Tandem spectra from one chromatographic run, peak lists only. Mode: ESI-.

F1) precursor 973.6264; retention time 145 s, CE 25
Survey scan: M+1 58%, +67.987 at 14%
mz	196.038	255.233	281.248	452.278	478.294
int	87	112	755	172	999

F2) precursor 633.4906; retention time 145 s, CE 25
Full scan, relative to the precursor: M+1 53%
mz	117.035	279.233	280.236	633.492
int	96	999	56	790

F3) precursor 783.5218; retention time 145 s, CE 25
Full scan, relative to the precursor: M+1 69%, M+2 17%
mz	279.233	280.235	715.535	783.527
int	999	51	237	44

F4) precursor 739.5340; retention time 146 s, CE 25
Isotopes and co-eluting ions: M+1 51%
mz	174.956	259.243	279.198	279.233	280.235	301.222	303.233	739.532
int	43	47	50	999	58	56	612	183

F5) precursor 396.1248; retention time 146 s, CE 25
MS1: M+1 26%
mz	99.925	100.932	115.920	116.927	144.922	145.088	301.212	304.263	312.255	333.039	350.271	351.127
int	868	130	982	244	237	146	153	162	165	144	247	999

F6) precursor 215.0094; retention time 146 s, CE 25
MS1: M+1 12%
mz	214.961	215.009	215.049	215.058	215.128
int	6	999	6	9	12

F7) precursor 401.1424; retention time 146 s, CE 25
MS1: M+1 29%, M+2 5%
mz	99.925	100.933	115.920	116.928	253.016	266.024	292.041	293.049	383.132	397.112	401.143
int	999	96	523	502	80	47	42	46	91	113	799

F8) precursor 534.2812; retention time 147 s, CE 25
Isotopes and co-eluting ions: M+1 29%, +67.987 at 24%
mz	196.038	269.248	466.294
int	94	998	999

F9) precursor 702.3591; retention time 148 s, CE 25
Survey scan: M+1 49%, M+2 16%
mz	99.925	112.984	115.920	116.928	253.018	383.133	397.112	401.143	415.120
int	420	50	285	172	43	66	90	999	82

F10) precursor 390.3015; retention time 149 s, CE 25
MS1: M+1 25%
mz	130.086	390.305
int	666	999

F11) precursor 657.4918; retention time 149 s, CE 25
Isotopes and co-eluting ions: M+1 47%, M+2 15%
mz	279.233	657.492
int	501	999

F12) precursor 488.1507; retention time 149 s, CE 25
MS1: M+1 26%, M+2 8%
mz	99.925	115.920	116.928	144.923	175.941	227.006	254.996	286.986	301.230	336.065	339.014	407.078	415.130	461.881	461.949	475.140	488.154
int	999	864	344	274	300	431	265	468	260	187	168	148	157	142	155	244	264

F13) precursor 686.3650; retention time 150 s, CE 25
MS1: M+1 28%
mz	99.925	115.919	116.928	162.133	162.891	269.253	301.238	380.112	384.140	398.123	399.128	417.137	550.255	643.650	686.368
int	511	231	141	77	83	86	117	106	708	173	119	317	82	77	999

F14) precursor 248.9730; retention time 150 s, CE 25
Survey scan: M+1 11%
mz	112.985	228.833	248.973
int	28	5	999

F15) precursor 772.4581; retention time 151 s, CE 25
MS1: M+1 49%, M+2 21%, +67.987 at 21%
mz	93.982	98.070	99.925	112.985	128.020	157.967	211.978	227.253	279.233	301.214	420.196	434.178	436.194	462.211	492.221	637.667	699.430	772.454
int	35	34	165	123	35	87	36	107	532	39	204	57	116	53	56	43	186	999

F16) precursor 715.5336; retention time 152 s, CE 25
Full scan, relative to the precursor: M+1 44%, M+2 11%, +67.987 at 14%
mz	279.233	280.236	715.534
int	999	44	198

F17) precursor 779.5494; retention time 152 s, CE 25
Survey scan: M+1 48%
mz	98.988	115.975	117.036	125.023	255.232	279.232	301.219	421.276	439.438	451.286	508.488	523.310	569.166	719.530	779.552
int	52	46	59	69	299	456	114	130	62	106	52	109	53	99	999

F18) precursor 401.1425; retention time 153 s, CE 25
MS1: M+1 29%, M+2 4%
mz	99.925	100.932	115.920	116.928	164.071	235.005	253.017	266.026	383.131	397.112	401.143
int	999	114	546	467	40	42	82	44	66	123	728

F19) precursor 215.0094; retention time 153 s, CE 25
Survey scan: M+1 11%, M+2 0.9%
mz	214.960	214.970	215.009	215.048	215.057	215.128
int	8	5	999	6	6	10

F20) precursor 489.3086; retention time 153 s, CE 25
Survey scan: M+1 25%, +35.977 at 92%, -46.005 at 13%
mz	99.925	113.023	125.021	151.025	196.037	224.143	241.098	243.114	281.248	283.111	295.264	301.233	305.248	323.259	340.228	341.237	342.245	353.268	411.808	413.250	457.135	489.313
int	30	27	20	23	22	16	55	212	260	160	235	22	21	49	25	19	170	18	19	17	17	999

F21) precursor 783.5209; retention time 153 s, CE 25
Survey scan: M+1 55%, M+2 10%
mz	279.233	280.236	715.533	783.527
int	999	51	450	42

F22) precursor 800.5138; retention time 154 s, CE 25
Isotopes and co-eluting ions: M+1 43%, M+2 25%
mz	88.946	184.936	200.124	228.107	247.935	279.232	280.236	301.231	400.133	548.148	557.136	655.505	715.533	716.539	800.514
int	30	13	16	13	13	170	21	39	15	15	18	14	40	16	999

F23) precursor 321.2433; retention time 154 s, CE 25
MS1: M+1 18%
mz	110.936	156.868	174.956	212.199	301.234	321.245
int	37	29	93	31	38	999

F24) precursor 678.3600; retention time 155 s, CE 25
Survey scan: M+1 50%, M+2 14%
mz	99.925	115.920	116.927	377.142	383.133	391.124	397.112	401.142	415.121
int	321	211	223	999	49	68	48	537	53

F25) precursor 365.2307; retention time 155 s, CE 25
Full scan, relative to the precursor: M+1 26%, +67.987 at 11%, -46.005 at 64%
mz	102.055	297.204	297.243	365.230
int	73	41	999	160

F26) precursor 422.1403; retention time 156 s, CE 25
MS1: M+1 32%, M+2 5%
mz	99.925	100.933	115.920	116.928	120.896	144.922	228.251	338.272	377.142	391.122
int	999	93	954	173	73	324	44	42	842	76

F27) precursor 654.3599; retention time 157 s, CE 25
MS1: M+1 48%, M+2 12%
mz	99.925	115.920	116.928	377.143	391.122
int	125	80	133	999	62

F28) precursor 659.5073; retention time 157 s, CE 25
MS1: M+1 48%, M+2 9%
mz	117.035	226.812	279.233	280.235	659.507
int	171	26	632	44	999

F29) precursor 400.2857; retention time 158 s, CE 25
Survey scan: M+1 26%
mz	88.039	89.023	147.044	164.071	252.233	264.234	328.236	356.296	400.285
int	31	18	62	451	42	27	31	22	999

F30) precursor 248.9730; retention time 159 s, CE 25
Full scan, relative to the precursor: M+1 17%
mz	112.985	227.085	248.973
int	28	5	999

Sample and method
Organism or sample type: Mus musculus
Mass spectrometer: Thermo Q Exactive Plus Orbitrap
Study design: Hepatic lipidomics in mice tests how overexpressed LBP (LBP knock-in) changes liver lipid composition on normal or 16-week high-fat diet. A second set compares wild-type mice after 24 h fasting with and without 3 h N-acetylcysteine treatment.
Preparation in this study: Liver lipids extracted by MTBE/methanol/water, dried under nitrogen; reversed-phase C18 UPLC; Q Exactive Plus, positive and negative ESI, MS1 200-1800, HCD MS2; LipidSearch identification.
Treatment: 24 h fasting, no NAC
Genotype: wild type
Method: negative mode, reversed phase C18
Material: liver
Data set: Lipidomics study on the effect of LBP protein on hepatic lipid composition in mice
